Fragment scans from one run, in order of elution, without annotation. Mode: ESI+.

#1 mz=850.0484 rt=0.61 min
137.9833 Th, 78 | 183.9543 Th, 85 | 225.9373 Th, 99 | 245.9332 Th, 122 | 246.9186 Th, 157
254.9748 Th, 80 | 359.0161 Th, 85 | 482.8698 Th, 85 | 557.1982 Th, 92 | 563.9686 Th, 120
619.8143 Th, 85 | 676.9681 Th, 134 | 693.9861 Th, 99 | 807.8463 Th, 87 | 808.0016 Th, 999
809.0005 Th, 346 | 809.9946 Th, 99 | 850.0493 Th, 416

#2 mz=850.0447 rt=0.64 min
245.9371 Th, 81 | 247.0123 Th, 78 | 328.9692 Th, 122 | 358.9691 Th, 78 | 359.9458 Th, 210
423.7235 Th, 73 | 438.3151 Th, 78 | 461.1999 Th, 130 | 526.8064 Th, 78 | 583.9726 Th, 127
635.9783 Th, 73 | 655.9452 Th, 120 | 675.9736 Th, 242 | 693.9870 Th, 105 | 808.0005 Th, 999
808.9893 Th, 249 | 811.0034 Th, 78 | 850.0331 Th, 161

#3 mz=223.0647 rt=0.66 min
81.0673 Th, 253 | 93.0650 Th, 98 | 95.9681 Th, 211 | 103.0234 Th, 295 | 107.0463 Th, 169
122.0536 Th, 239 | 123.1212 Th, 246 | 134.8707 Th, 239 | 135.0421 Th, 183 | 142.9766 Th, 295
159.9675 Th, 999 | 165.0517 Th, 218 | 188.0581 Th, 352 | 188.1271 Th, 985 | 188.9655 Th, 148
189.0287 Th, 183 | 202.0455 Th, 169 | 209.0130 Th, 162

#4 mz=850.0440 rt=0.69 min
107.9808 Th, 64 | 175.9862 Th, 59 | 237.9487 Th, 62 | 245.9412 Th, 75 | 249.9013 Th, 60
266.9298 Th, 56 | 297.9321 Th, 97 | 319.9341 Th, 57 | 339.9399 Th, 68 | 376.9435 Th, 72
435.1767 Th, 57 | 451.9460 Th, 99 | 468.7809 Th, 52 | 469.9757 Th, 68 | 675.9753 Th, 92
807.9984 Th, 999 | 808.9938 Th, 243 | 850.0380 Th, 132

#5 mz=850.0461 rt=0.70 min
101.9963 Th, 52 | 175.9885 Th, 117 | 182.9651 Th, 47 | 245.9311 Th, 66 | 250.9108 Th, 44
291.9284 Th, 45 | 299.9261 Th, 86 | 307.0461 Th, 64 | 319.9421 Th, 44 | 357.9491 Th, 46
371.9027 Th, 52 | 412.7982 Th, 44 | 554.3552 Th, 47 | 563.9646 Th, 41 | 808.0013 Th, 999
809.0094 Th, 255 | 810.0022 Th, 56 | 850.0391 Th, 161

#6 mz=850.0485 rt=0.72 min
175.9875 Th, 80 | 232.9256 Th, 91 | 245.9382 Th, 73 | 254.9691 Th, 50 | 291.9382 Th, 63
295.9362 Th, 77 | 317.9381 Th, 98 | 465.0783 Th, 53 | 543.9595 Th, 70 | 563.9772 Th, 61
603.2964 Th, 56 | 625.3974 Th, 54 | 675.9763 Th, 182 | 765.9586 Th, 51 | 789.3107 Th, 67
808.0008 Th, 999 | 809.0015 Th, 207 | 850.0501 Th, 181

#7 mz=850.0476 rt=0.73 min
212.9152 Th, 79 | 227.9259 Th, 50 | 229.9180 Th, 42 | 244.9218 Th, 73 | 246.9213 Th, 98
247.9299 Th, 83 | 339.2258 Th, 44 | 563.9805 Th, 85 | 584.8625 Th, 54 | 681.6265 Th, 49
732.2180 Th, 41 | 808.0049 Th, 999 | 809.0027 Th, 110 | 825.4189 Th, 57 | 850.0462 Th, 197

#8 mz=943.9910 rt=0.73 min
321.9342 Th, 132 | 370.7707 Th, 100 | 443.8203 Th, 100 | 464.6579 Th, 47 | 478.1884 Th, 105
555.6732 Th, 61 | 567.9672 Th, 84 | 606.5790 Th, 87 | 648.9002 Th, 71 | 682.8687 Th, 53
708.4758 Th, 79 | 743.0234 Th, 63 | 759.5869 Th, 55 | 790.9910 Th, 63 | 792.0886 Th, 53
823.7131 Th, 71 | 940.9958 Th, 66 | 943.9912 Th, 999

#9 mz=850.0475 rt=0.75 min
175.0319 Th, 47 | 183.9539 Th, 44 | 241.9488 Th, 70 | 245.9356 Th, 92 | 246.9236 Th, 41
248.9178 Th, 45 | 266.0154 Th, 43 | 317.9402 Th, 48 | 367.9647 Th, 45 | 563.9462 Th, 43
628.9793 Th, 48 | 675.9745 Th, 165 | 720.9123 Th, 40 | 807.9984 Th, 999 | 809.0044 Th, 303
850.0588 Th, 247

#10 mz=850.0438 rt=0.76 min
166.9591 Th, 48 | 177.9871 Th, 45 | 212.9172 Th, 72 | 236.9680 Th, 48 | 245.9327 Th, 75
249.9019 Th, 43 | 335.9471 Th, 44 | 504.1199 Th, 43 | 539.8317 Th, 41 | 563.9757 Th, 90
576.4924 Th, 66 | 675.9615 Th, 49 | 676.0038 Th, 67 | 807.9980 Th, 999 | 808.1536 Th, 65
809.0012 Th, 151 | 850.0479 Th, 261

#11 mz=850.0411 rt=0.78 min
171.0162 Th, 70 | 187.9605 Th, 58 | 212.9121 Th, 84 | 227.9299 Th, 53 | 241.9516 Th, 54
243.9522 Th, 66 | 246.9207 Th, 66 | 248.9091 Th, 78 | 263.9489 Th, 59 | 328.9770 Th, 51
452.9370 Th, 58 | 563.9661 Th, 81 | 675.9792 Th, 114 | 693.9927 Th, 62 | 790.4338 Th, 53
807.9990 Th, 999 | 809.0024 Th, 324 | 810.0036 Th, 54

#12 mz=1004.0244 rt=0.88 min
259.9483 Th, 120 | 454.7839 Th, 77 | 462.6980 Th, 69 | 564.1088 Th, 92 | 592.8300 Th, 97
616.1614 Th, 106 | 654.0216 Th, 86 | 657.9323 Th, 106 | 695.9991 Th, 109 | 697.0916 Th, 72
701.8941 Th, 80 | 717.8607 Th, 80 | 754.6805 Th, 77 | 780.0746 Th, 92 | 787.8147 Th, 94
924.0137 Th, 66 | 943.9887 Th, 999 | 945.0120 Th, 86

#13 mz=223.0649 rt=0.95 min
135.0451 Th, 492 | 137.1332 Th, 338 | 141.9608 Th, 436 | 149.0241 Th, 535 | 160.9752 Th, 563
165.0574 Th, 408 | 170.9641 Th, 310 | 177.1160 Th, 703 | 180.9924 Th, 746 | 182.9884 Th, 394
189.1359 Th, 492 | 198.9573 Th, 324 | 200.9683 Th, 324 | 207.0301 Th, 436 | 209.0699 Th, 520
209.9620 Th, 478 | 210.9458 Th, 535 | 223.0634 Th, 999

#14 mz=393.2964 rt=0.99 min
145.9771 Th, 225 | 149.0225 Th, 999 | 158.9264 Th, 207 | 165.0008 Th, 195 | 167.0321 Th, 402
202.9119 Th, 213 | 281.1790 Th, 207 | 284.1135 Th, 183 | 285.2745 Th, 219 | 295.1253 Th, 231
325.1626 Th, 268 | 327.1796 Th, 584 | 331.2148 Th, 189 | 335.0623 Th, 256 | 347.1888 Th, 469
348.0201 Th, 335 | 352.1979 Th, 213 | 377.2755 Th, 189

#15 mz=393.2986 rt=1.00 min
97.1013 Th, 59 | 140.9964 Th, 83 | 149.0228 Th, 363 | 150.0290 Th, 157 | 190.9648 Th, 61
204.9833 Th, 59 | 239.2379 Th, 64 | 293.9182 Th, 68 | 311.9265 Th, 83 | 321.8854 Th, 68
329.1854 Th, 103 | 347.1862 Th, 150 | 347.3431 Th, 68 | 352.8230 Th, 66 | 366.2047 Th, 98
367.1910 Th, 81 | 390.8924 Th, 69 | 393.2986 Th, 999

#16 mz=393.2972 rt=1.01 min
87.0439 Th, 76 | 145.0808 Th, 96 | 146.9872 Th, 70 | 149.0269 Th, 107 | 159.0054 Th, 72
186.8732 Th, 74 | 235.1134 Th, 62 | 246.9026 Th, 64 | 266.0931 Th, 78 | 309.9131 Th, 76
329.1701 Th, 123 | 330.1844 Th, 70 | 347.1869 Th, 107 | 363.2122 Th, 70 | 366.1987 Th, 64
369.8666 Th, 66 | 369.8917 Th, 64 | 393.3006 Th, 999

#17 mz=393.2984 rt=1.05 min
79.0531 Th, 153 | 126.0265 Th, 133 | 149.0192 Th, 634 | 227.1979 Th, 141 | 279.1574 Th, 137
286.0737 Th, 145 | 297.0363 Th, 141 | 327.1709 Th, 282 | 328.9860 Th, 133 | 329.1454 Th, 166
330.1793 Th, 265 | 347.1827 Th, 249 | 348.1899 Th, 145 | 351.0237 Th, 129 | 353.0296 Th, 162
353.8504 Th, 158 | 365.1997 Th, 249 | 393.2989 Th, 999

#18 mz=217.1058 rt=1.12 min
113.9857 Th, 85 | 157.9902 Th, 127 | 164.9076 Th, 55 | 174.0395 Th, 107 | 184.9259 Th, 62
193.1334 Th, 102 | 194.9774 Th, 77 | 211.2003 Th, 182 | 217.1032 Th, 999

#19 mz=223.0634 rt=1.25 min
83.0429 Th, 113 | 83.0903 Th, 184 | 97.9541 Th, 110 | 111.9639 Th, 98 | 113.9621 Th, 104
118.0398 Th, 86 | 141.9593 Th, 137 | 159.1533 Th, 56 | 159.9651 Th, 89 | 175.9720 Th, 39
180.9498 Th, 119 | 190.9595 Th, 74 | 207.0391 Th, 116 | 207.1262 Th, 110 | 209.0139 Th, 101
215.8496 Th, 62 | 223.0647 Th, 999

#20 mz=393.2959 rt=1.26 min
149.0226 Th, 230 | 151.0945 Th, 115 | 165.0716 Th, 84 | 197.0232 Th, 109 | 223.0706 Th, 143
227.1970 Th, 243 | 277.0932 Th, 106 | 292.1306 Th, 106 | 292.9236 Th, 81 | 309.8983 Th, 106
320.0499 Th, 109 | 347.1883 Th, 358 | 348.1909 Th, 96 | 352.2053 Th, 87 | 356.9924 Th, 87
365.1891 Th, 209 | 378.7267 Th, 152 | 393.2979 Th, 999

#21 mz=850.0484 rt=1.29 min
83.0208 Th, 48 | 185.9516 Th, 68 | 207.9213 Th, 49 | 247.9312 Th, 91 | 327.9887 Th, 53
331.2180 Th, 63 | 361.9711 Th, 49 | 401.9709 Th, 52 | 504.7033 Th, 49 | 543.9617 Th, 50
675.9869 Th, 87 | 693.9837 Th, 46 | 695.9813 Th, 48 | 702.7594 Th, 45 | 807.8865 Th, 46
807.9977 Th, 999 | 808.9193 Th, 46 | 809.0041 Th, 140

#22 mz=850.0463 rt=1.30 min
186.9612 Th, 50 | 212.9177 Th, 125 | 228.9086 Th, 48 | 245.9358 Th, 77 | 246.9197 Th, 50
268.0094 Th, 56 | 298.9147 Th, 43 | 299.9423 Th, 58 | 422.8731 Th, 64 | 473.9668 Th, 47
563.9843 Th, 58 | 693.9827 Th, 52 | 759.8705 Th, 65 | 803.7125 Th, 47 | 808.0028 Th, 999
808.9902 Th, 239 | 810.0256 Th, 47 | 850.0498 Th, 312

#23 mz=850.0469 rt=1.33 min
175.9889 Th, 42 | 202.9758 Th, 55 | 227.9302 Th, 47 | 228.9161 Th, 47 | 243.9220 Th, 54
246.9223 Th, 97 | 250.9132 Th, 64 | 347.9298 Th, 60 | 431.9470 Th, 42 | 563.9731 Th, 78
662.0453 Th, 44 | 720.8248 Th, 51 | 751.0514 Th, 53 | 808.0031 Th, 999 | 809.0105 Th, 286
809.8856 Th, 53 | 810.0018 Th, 78 | 850.0535 Th, 177

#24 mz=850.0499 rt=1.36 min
208.9706 Th, 51 | 236.9573 Th, 53 | 243.9424 Th, 56 | 246.9208 Th, 167 | 248.9173 Th, 134
272.9097 Th, 67 | 359.9306 Th, 77 | 429.8542 Th, 58 | 445.2791 Th, 63 | 508.8702 Th, 58
527.0165 Th, 93 | 655.9777 Th, 58 | 735.6561 Th, 49 | 755.4843 Th, 56 | 807.8555 Th, 79
807.9946 Th, 999 | 808.9666 Th, 79 | 809.0129 Th, 202

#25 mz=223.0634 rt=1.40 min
111.9837 Th, 139 | 126.9950 Th, 125 | 133.0147 Th, 199 | 135.0412 Th, 99 | 151.0267 Th, 153
151.1411 Th, 142 | 159.9651 Th, 210 | 162.9654 Th, 148 | 169.0341 Th, 108 | 169.9330 Th, 97
185.0072 Th, 114 | 191.0005 Th, 244 | 193.9904 Th, 108 | 196.9690 Th, 119 | 197.1491 Th, 128
209.0146 Th, 999 | 210.0186 Th, 179 | 223.0651 Th, 167

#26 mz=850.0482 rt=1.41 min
148.9876 Th, 50 | 164.9713 Th, 61 | 187.9740 Th, 71 | 227.9351 Th, 56 | 243.9321 Th, 78
245.9371 Th, 108 | 248.9115 Th, 43 | 298.9263 Th, 68 | 317.9386 Th, 47 | 388.9885 Th, 74
454.4853 Th, 50 | 492.9401 Th, 45 | 523.9686 Th, 66 | 675.9802 Th, 177 | 799.8022 Th, 52
808.0003 Th, 999 | 808.9972 Th, 169 | 850.0538 Th, 89

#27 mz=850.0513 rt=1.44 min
163.1475 Th, 51 | 175.9924 Th, 86 | 185.9485 Th, 84 | 228.9155 Th, 46 | 234.9667 Th, 59
245.9475 Th, 100 | 250.9144 Th, 50 | 255.1073 Th, 65 | 291.9355 Th, 46 | 292.9633 Th, 49
328.9636 Th, 57 | 358.8549 Th, 46 | 362.9125 Th, 49 | 655.9746 Th, 59 | 675.9955 Th, 57
795.6606 Th, 77 | 807.9965 Th, 999 | 809.0062 Th, 254

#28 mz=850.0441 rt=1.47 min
228.9180 Th, 47 | 246.9235 Th, 55 | 328.8234 Th, 50 | 395.0020 Th, 58 | 543.9586 Th, 87
563.9768 Th, 49 | 646.8666 Th, 45 | 675.9799 Th, 105 | 789.9468 Th, 45 | 807.9990 Th, 999
809.0035 Th, 279 | 850.0404 Th, 97

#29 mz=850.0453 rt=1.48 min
153.0006 Th, 41 | 183.9516 Th, 47 | 200.9555 Th, 57 | 241.9504 Th, 54 | 245.9445 Th, 61
246.9237 Th, 58 | 318.9827 Th, 46 | 320.9220 Th, 47 | 389.9292 Th, 47 | 464.8578 Th, 41
507.8349 Th, 48 | 563.9677 Th, 89 | 594.9386 Th, 64 | 699.0057 Th, 42 | 808.0031 Th, 999
809.0066 Th, 199 | 809.9910 Th, 43 | 850.0559 Th, 104

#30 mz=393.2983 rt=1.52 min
149.0263 Th, 169 | 150.0249 Th, 74 | 167.0419 Th, 88 | 190.9639 Th, 74 | 196.9912 Th, 95
207.0803 Th, 55 | 254.8766 Th, 67 | 255.9021 Th, 69 | 257.1052 Th, 95 | 307.1725 Th, 58
328.2156 Th, 88 | 347.1849 Th, 109 | 348.1914 Th, 79 | 354.2043 Th, 74 | 355.9954 Th, 60
362.2901 Th, 116 | 370.8713 Th, 60 | 393.2970 Th, 999

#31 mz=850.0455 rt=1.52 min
185.9536 Th, 182 | 228.9182 Th, 81 | 243.9378 Th, 121 | 245.9363 Th, 174 | 247.9364 Th, 131
278.9794 Th, 85 | 389.9402 Th, 85 | 411.9388 Th, 69 | 434.7388 Th, 79 | 563.9800 Th, 99
655.9903 Th, 103 | 675.9722 Th, 315 | 679.0151 Th, 75 | 695.9862 Th, 127 | 807.9993 Th, 999
808.9954 Th, 101 | 809.9976 Th, 89 | 850.0574 Th, 165

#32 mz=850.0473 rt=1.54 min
99.1151 Th, 60 | 185.9539 Th, 47 | 194.0029 Th, 40 | 210.9206 Th, 40 | 245.9372 Th, 57
246.9189 Th, 41 | 289.0429 Th, 43 | 301.9190 Th, 41 | 431.9558 Th, 50 | 451.9518 Th, 76
563.9716 Th, 87 | 583.9718 Th, 46 | 635.9745 Th, 54 | 675.9957 Th, 49 | 808.0045 Th, 999
808.9956 Th, 122 | 850.0443 Th, 228

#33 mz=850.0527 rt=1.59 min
229.9169 Th, 90 | 233.9841 Th, 88 | 236.9680 Th, 88 | 273.9411 Th, 95 | 314.9838 Th, 90
319.9389 Th, 90 | 320.9124 Th, 100 | 337.9448 Th, 154 | 402.8221 Th, 88 | 431.9532 Th, 168
434.9165 Th, 105 | 673.3232 Th, 88 | 675.9721 Th, 319 | 676.9929 Th, 112 | 808.0011 Th, 999
809.0018 Th, 205 | 813.3121 Th, 83 | 850.0507 Th, 217

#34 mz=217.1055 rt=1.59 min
84.9569 Th, 97 | 143.0518 Th, 130 | 154.9290 Th, 88 | 157.0714 Th, 97 | 182.1181 Th, 109
200.9913 Th, 144 | 217.1026 Th, 999

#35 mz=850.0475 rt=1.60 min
126.0144 Th, 82 | 157.0788 Th, 99 | 230.9212 Th, 85 | 236.9632 Th, 160 | 245.9341 Th, 155
246.9168 Th, 87 | 254.9754 Th, 162 | 258.9555 Th, 95 | 286.0099 Th, 95 | 458.9146 Th, 85
563.9852 Th, 116 | 564.9836 Th, 95 | 675.9871 Th, 124 | 693.9922 Th, 119 | 808.0088 Th, 999
808.4333 Th, 104 | 809.0043 Th, 153 | 810.0417 Th, 114

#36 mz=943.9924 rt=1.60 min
115.0370 Th, 83 | 284.1811 Th, 96 | 302.9654 Th, 120 | 351.8748 Th, 93 | 433.8040 Th, 90
531.0839 Th, 63 | 542.0691 Th, 73 | 567.2977 Th, 129 | 602.6259 Th, 83 | 633.6533 Th, 56
646.6719 Th, 93 | 650.0281 Th, 129 | 728.8643 Th, 96 | 749.0370 Th, 113 | 752.8630 Th, 73
815.6572 Th, 70 | 861.4521 Th, 86 | 944.0056 Th, 999

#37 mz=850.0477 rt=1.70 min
155.8340 Th, 73 | 173.9950 Th, 75 | 183.9649 Th, 68 | 232.9178 Th, 120 | 245.9349 Th, 171
247.9327 Th, 87 | 257.9643 Th, 86 | 337.9425 Th, 63 | 359.9491 Th, 70 | 431.9527 Th, 77
569.0427 Th, 68 | 656.0160 Th, 68 | 675.9853 Th, 150 | 676.9918 Th, 91 | 695.9813 Th, 72
808.0011 Th, 999 | 809.0066 Th, 117 | 850.0439 Th, 133

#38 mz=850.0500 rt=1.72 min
78.9433 Th, 77 | 245.9357 Th, 131 | 246.9191 Th, 115 | 248.9225 Th, 83 | 319.9385 Th, 87
358.9360 Th, 71 | 389.4285 Th, 79 | 429.9621 Th, 99 | 434.9355 Th, 107 | 543.9630 Th, 109
572.8169 Th, 67 | 593.2105 Th, 61 | 675.9771 Th, 170 | 708.8185 Th, 61 | 755.7138 Th, 61
808.0020 Th, 999 | 809.0011 Th, 337 | 850.0436 Th, 123

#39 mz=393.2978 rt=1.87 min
121.0256 Th, 61 | 137.1346 Th, 64 | 139.0211 Th, 68 | 149.0224 Th, 223 | 223.0706 Th, 93
231.9461 Th, 75 | 251.8024 Th, 78 | 258.9964 Th, 94 | 281.1698 Th, 75 | 307.1308 Th, 62
311.2031 Th, 69 | 329.1726 Th, 228 | 332.9636 Th, 75 | 341.2253 Th, 78 | 345.2071 Th, 77
347.1857 Th, 80 | 371.1888 Th, 62 | 393.2996 Th, 999

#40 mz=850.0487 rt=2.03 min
164.0340 Th, 45 | 245.9339 Th, 45 | 248.9190 Th, 53 | 375.7768 Th, 50 | 656.9869 Th, 40
679.8215 Th, 48 | 695.9838 Th, 55 | 807.9947 Th, 999 | 809.0123 Th, 171 | 850.0500 Th, 119

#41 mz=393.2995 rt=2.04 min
149.0099 Th, 82 | 150.0287 Th, 97 | 152.0250 Th, 63 | 154.9476 Th, 125 | 203.8493 Th, 77
206.2134 Th, 145 | 281.1639 Th, 68 | 326.1470 Th, 68 | 330.1769 Th, 68 | 330.8522 Th, 58
341.2512 Th, 94 | 345.1916 Th, 75 | 347.1836 Th, 270 | 348.9259 Th, 58 | 352.2078 Th, 104
365.1090 Th, 63 | 371.1902 Th, 63 | 393.2974 Th, 999

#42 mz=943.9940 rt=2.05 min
105.0309 Th, 99 | 272.9949 Th, 74 | 351.9505 Th, 109 | 362.9305 Th, 74 | 387.8615 Th, 71
412.9637 Th, 66 | 474.7833 Th, 53 | 560.7197 Th, 48 | 670.6774 Th, 94 | 728.8266 Th, 96
738.7629 Th, 53 | 757.6592 Th, 61 | 764.7316 Th, 58 | 779.4192 Th, 68 | 802.1509 Th, 63
831.9139 Th, 51 | 883.0754 Th, 76 | 944.0001 Th, 999

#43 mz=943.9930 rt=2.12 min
264.9860 Th, 38 | 296.9381 Th, 67 | 337.1667 Th, 45 | 356.9662 Th, 45 | 395.9013 Th, 54
446.7140 Th, 45 | 470.7937 Th, 94 | 481.7487 Th, 74 | 484.8477 Th, 58 | 499.6721 Th, 74
729.8403 Th, 71 | 736.7626 Th, 54 | 738.7109 Th, 71 | 749.8682 Th, 38 | 869.5523 Th, 65
919.5306 Th, 49 | 935.6619 Th, 71 | 943.9876 Th, 999

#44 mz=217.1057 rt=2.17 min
84.9580 Th, 450 | 107.0831 Th, 599 | 113.9625 Th, 999 | 130.9970 Th, 237 | 143.0710 Th, 150
176.9771 Th, 325 | 178.9907 Th, 312 | 183.0160 Th, 200 | 193.9718 Th, 375 | 199.1401 Th, 350

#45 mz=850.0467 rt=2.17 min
182.9706 Th, 69 | 193.9992 Th, 60 | 245.9382 Th, 269 | 268.9378 Th, 73 | 319.1483 Th, 66
319.9358 Th, 62 | 471.9555 Th, 97 | 489.2137 Th, 71 | 510.8442 Th, 79 | 541.9888 Th, 77
581.0175 Th, 68 | 675.9686 Th, 99 | 676.9919 Th, 68 | 693.9943 Th, 108 | 732.4413 Th, 73
808.0004 Th, 999 | 809.0309 Th, 84 | 850.0469 Th, 62

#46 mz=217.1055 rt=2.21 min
84.9583 Th, 89 | 121.1052 Th, 73 | 125.0614 Th, 73 | 137.9737 Th, 131 | 144.8955 Th, 52
148.9188 Th, 87 | 165.0357 Th, 105 | 174.1528 Th, 68 | 195.0230 Th, 58 | 217.1040 Th, 999

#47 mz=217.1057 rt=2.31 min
84.9602 Th, 81 | 99.0821 Th, 118 | 129.9766 Th, 97 | 157.0299 Th, 62 | 170.1055 Th, 139
175.9367 Th, 39 | 194.0383 Th, 123 | 217.1039 Th, 999

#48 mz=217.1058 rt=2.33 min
84.9595 Th, 111 | 123.0266 Th, 60 | 133.9258 Th, 79 | 140.9095 Th, 65 | 186.9339 Th, 103
193.0072 Th, 130 | 217.1046 Th, 999

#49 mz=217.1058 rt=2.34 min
89.0613 Th, 58 | 106.8834 Th, 134 | 124.9917 Th, 76 | 131.0857 Th, 104 | 133.0118 Th, 71
150.9832 Th, 51 | 172.0894 Th, 61 | 182.1147 Th, 154 | 191.1103 Th, 99 | 210.0145 Th, 96
213.9547 Th, 48 | 217.1034 Th, 999

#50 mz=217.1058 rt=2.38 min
97.9850 Th, 40 | 100.0742 Th, 108 | 127.1477 Th, 37 | 133.9284 Th, 53 | 151.9406 Th, 43
165.0042 Th, 71 | 169.9485 Th, 133 | 192.9839 Th, 136 | 198.1843 Th, 37 | 199.0609 Th, 77
217.1029 Th, 999

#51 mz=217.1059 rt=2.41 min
84.9583 Th, 67 | 85.1020 Th, 67 | 97.9911 Th, 57 | 116.9282 Th, 54 | 127.9663 Th, 55
139.0143 Th, 42 | 145.0834 Th, 77 | 157.0285 Th, 44 | 166.0765 Th, 48 | 197.0321 Th, 71
213.0049 Th, 21 | 213.9776 Th, 57 | 215.0888 Th, 44 | 217.1046 Th, 999

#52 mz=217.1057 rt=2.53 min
92.8999 Th, 86 | 95.0499 Th, 96 | 105.0314 Th, 99 | 119.0856 Th, 79 | 126.9697 Th, 116
137.0961 Th, 116 | 154.0742 Th, 76 | 170.9644 Th, 96 | 174.1119 Th, 175 | 217.1045 Th, 999

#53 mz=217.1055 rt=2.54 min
131.9738 Th, 45 | 140.0261 Th, 123 | 144.0044 Th, 60 | 183.0112 Th, 101 | 188.9775 Th, 88
215.1340 Th, 103 | 217.1089 Th, 999

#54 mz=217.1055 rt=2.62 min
83.0842 Th, 70 | 127.0701 Th, 65 | 128.9869 Th, 125 | 130.8990 Th, 43 | 153.9937 Th, 58
155.9712 Th, 75 | 170.0258 Th, 88 | 173.0837 Th, 128 | 181.0419 Th, 125 | 207.0268 Th, 60
212.9554 Th, 83 | 217.1040 Th, 999

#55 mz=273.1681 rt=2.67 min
95.0463 Th, 71 | 118.9905 Th, 30 | 121.0214 Th, 63 | 123.1161 Th, 38 | 146.0652 Th, 54
164.9191 Th, 70 | 178.0135 Th, 44 | 179.0149 Th, 64 | 199.0328 Th, 52 | 218.0454 Th, 64
232.8635 Th, 31 | 255.1188 Th, 33 | 270.1936 Th, 28 | 271.1497 Th, 200 | 273.1658 Th, 999

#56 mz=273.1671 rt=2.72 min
95.0800 Th, 50 | 97.0995 Th, 33 | 99.9841 Th, 29 | 116.9592 Th, 47 | 129.0722 Th, 71
138.1360 Th, 66 | 174.9736 Th, 46 | 245.0248 Th, 16 | 248.0567 Th, 46 | 273.1657 Th, 999

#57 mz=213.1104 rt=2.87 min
84.9586 Th, 71 | 95.0846 Th, 89 | 97.0627 Th, 45 | 102.9719 Th, 85 | 107.0836 Th, 56
120.0797 Th, 69 | 125.9921 Th, 125 | 128.1005 Th, 36 | 129.9328 Th, 69 | 140.9972 Th, 107
149.9388 Th, 45 | 150.0614 Th, 51 | 191.0503 Th, 65 | 194.1496 Th, 93 | 213.1104 Th, 999

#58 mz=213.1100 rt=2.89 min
84.0720 Th, 109 | 85.0666 Th, 74 | 121.9584 Th, 118 | 139.1096 Th, 82 | 149.9377 Th, 106
161.9990 Th, 103 | 172.1684 Th, 106 | 188.9669 Th, 47 | 195.1227 Th, 91 | 205.0933 Th, 100
213.1100 Th, 999

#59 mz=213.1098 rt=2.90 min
84.9656 Th, 142 | 98.9756 Th, 49 | 115.9641 Th, 62 | 137.9647 Th, 128 | 145.0401 Th, 52
153.0356 Th, 80 | 206.9889 Th, 142 | 207.0542 Th, 73 | 213.1095 Th, 999

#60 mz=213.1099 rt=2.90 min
125.9827 Th, 34 | 131.9312 Th, 96 | 131.9730 Th, 70 | 155.0901 Th, 115 | 162.0063 Th, 93
169.1223 Th, 82 | 172.8063 Th, 93 | 189.9547 Th, 79 | 213.1109 Th, 999

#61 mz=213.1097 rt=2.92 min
132.9586 Th, 80 | 143.9966 Th, 233 | 148.9409 Th, 106 | 159.0281 Th, 102 | 167.9503 Th, 259
169.1215 Th, 128 | 178.1012 Th, 113 | 178.9498 Th, 40 | 195.1533 Th, 117 | 213.1093 Th, 999

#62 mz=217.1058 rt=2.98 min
119.0813 Th, 142 | 121.9906 Th, 142 | 129.1015 Th, 103 | 142.9779 Th, 106 | 143.0366 Th, 106
151.9360 Th, 122 | 181.8243 Th, 52 | 182.1199 Th, 61 | 198.9963 Th, 84 | 199.0990 Th, 61
199.1477 Th, 103 | 201.0931 Th, 97 | 217.1042 Th, 999

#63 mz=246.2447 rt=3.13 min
83.0817 Th, 78 | 84.9665 Th, 83 | 88.0633 Th, 80 | 88.0738 Th, 87 | 106.0859 Th, 116
124.0893 Th, 284 | 133.9722 Th, 74 | 159.9648 Th, 67 | 165.1178 Th, 72 | 167.0282 Th, 60
172.9748 Th, 105 | 178.9954 Th, 63 | 201.0798 Th, 89 | 202.2203 Th, 63 | 204.9664 Th, 60
223.1368 Th, 96 | 229.2402 Th, 89 | 246.2443 Th, 999

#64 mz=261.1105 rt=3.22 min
98.9831 Th, 214 | 100.9937 Th, 178 | 115.0064 Th, 112 | 137.0004 Th, 129 | 143.0822 Th, 236
197.0139 Th, 170 | 199.0273 Th, 205 | 201.0436 Th, 125 | 203.9640 Th, 143 | 205.0771 Th, 112
211.0108 Th, 156 | 214.0248 Th, 343 | 214.1715 Th, 112 | 215.9511 Th, 161 | 243.1234 Th, 183
245.8769 Th, 116 | 252.0291 Th, 112 | 261.1137 Th, 999

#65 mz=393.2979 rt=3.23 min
133.0751 Th, 83 | 133.9834 Th, 120 | 149.0239 Th, 291 | 150.8950 Th, 89 | 169.0041 Th, 67
177.0058 Th, 77 | 215.0246 Th, 110 | 226.0339 Th, 61 | 256.0730 Th, 113 | 281.9410 Th, 77
308.1482 Th, 70 | 329.9098 Th, 129 | 351.0284 Th, 67 | 363.0048 Th, 126 | 367.0458 Th, 95
376.1213 Th, 120 | 391.2052 Th, 120 | 393.2953 Th, 999

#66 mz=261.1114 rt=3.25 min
113.0554 Th, 80 | 120.0320 Th, 77 | 143.0597 Th, 116 | 162.0552 Th, 60 | 186.9883 Th, 68
201.0550 Th, 80 | 213.9711 Th, 72 | 244.0369 Th, 58 | 256.8469 Th, 87 | 259.2467 Th, 68
261.1133 Th, 999

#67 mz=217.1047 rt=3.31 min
113.9619 Th, 71 | 134.0005 Th, 133 | 147.1237 Th, 100 | 151.9312 Th, 65 | 155.9597 Th, 85
170.9527 Th, 41 | 193.0291 Th, 150 | 195.0722 Th, 85 | 202.0723 Th, 94 | 217.1048 Th, 999

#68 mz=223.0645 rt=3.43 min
105.0321 Th, 265 | 115.0046 Th, 170 | 119.0514 Th, 340 | 134.9902 Th, 279 | 138.9986 Th, 306
164.9456 Th, 197 | 173.9755 Th, 326 | 177.9586 Th, 150 | 196.9704 Th, 184 | 201.8656 Th, 217
205.1196 Th, 353 | 206.0492 Th, 109 | 209.0074 Th, 340 | 209.1299 Th, 184 | 214.9851 Th, 143
223.0609 Th, 999

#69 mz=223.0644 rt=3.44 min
97.9885 Th, 597 | 98.0945 Th, 350 | 138.9980 Th, 493 | 149.0176 Th, 571 | 151.1112 Th, 298
157.9665 Th, 272 | 159.9698 Th, 921 | 165.1783 Th, 480 | 176.1436 Th, 376 | 177.0589 Th, 234
189.1351 Th, 506 | 190.9969 Th, 298 | 195.0186 Th, 363 | 200.0004 Th, 234 | 206.0983 Th, 246
218.7522 Th, 285 | 223.0619 Th, 999

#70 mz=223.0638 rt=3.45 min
95.0842 Th, 210 | 107.0711 Th, 197 | 120.0528 Th, 204 | 129.9979 Th, 289 | 135.0429 Th, 197
139.0556 Th, 191 | 139.9931 Th, 230 | 151.0226 Th, 158 | 158.9724 Th, 289 | 165.0031 Th, 197
179.1328 Th, 355 | 182.9718 Th, 164 | 188.1256 Th, 322 | 199.9941 Th, 237 | 200.1167 Th, 368
200.9713 Th, 191 | 207.0327 Th, 486 | 223.0663 Th, 999

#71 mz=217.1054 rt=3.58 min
80.9477 Th, 78 | 111.0796 Th, 86 | 147.0085 Th, 94 | 151.9388 Th, 69 | 217.1039 Th, 999

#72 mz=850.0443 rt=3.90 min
175.9871 Th, 54 | 230.9301 Th, 66 | 245.9345 Th, 140 | 248.9227 Th, 78 | 264.1693 Th, 59
299.9232 Th, 93 | 317.9906 Th, 54 | 359.2211 Th, 56 | 385.9860 Th, 57 | 563.9675 Th, 84
676.0002 Th, 182 | 705.5719 Th, 63 | 717.0654 Th, 75 | 808.0001 Th, 999 | 808.4908 Th, 56
809.0029 Th, 245 | 810.0074 Th, 68 | 813.4433 Th, 60

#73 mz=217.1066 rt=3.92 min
127.9864 Th, 116 | 134.9492 Th, 143 | 201.0489 Th, 81 | 206.9750 Th, 46 | 217.1042 Th, 999

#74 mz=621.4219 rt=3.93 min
177.1082 Th, 24 | 242.0916 Th, 26 | 249.8367 Th, 36 | 250.9055 Th, 24 | 289.9473 Th, 31
308.9279 Th, 26 | 391.1077 Th, 25 | 418.9093 Th, 24 | 430.9285 Th, 32 | 453.1211 Th, 29
485.0565 Th, 31 | 487.1023 Th, 25 | 491.3226 Th, 24 | 494.0144 Th, 24 | 558.0883 Th, 29
573.0040 Th, 30 | 598.4736 Th, 24 | 621.4179 Th, 999

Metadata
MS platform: maXis
Study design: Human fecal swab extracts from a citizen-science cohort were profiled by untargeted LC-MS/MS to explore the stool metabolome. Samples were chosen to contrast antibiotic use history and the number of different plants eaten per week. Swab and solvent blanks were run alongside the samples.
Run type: blank
Data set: AMG 500 09202016
Accession: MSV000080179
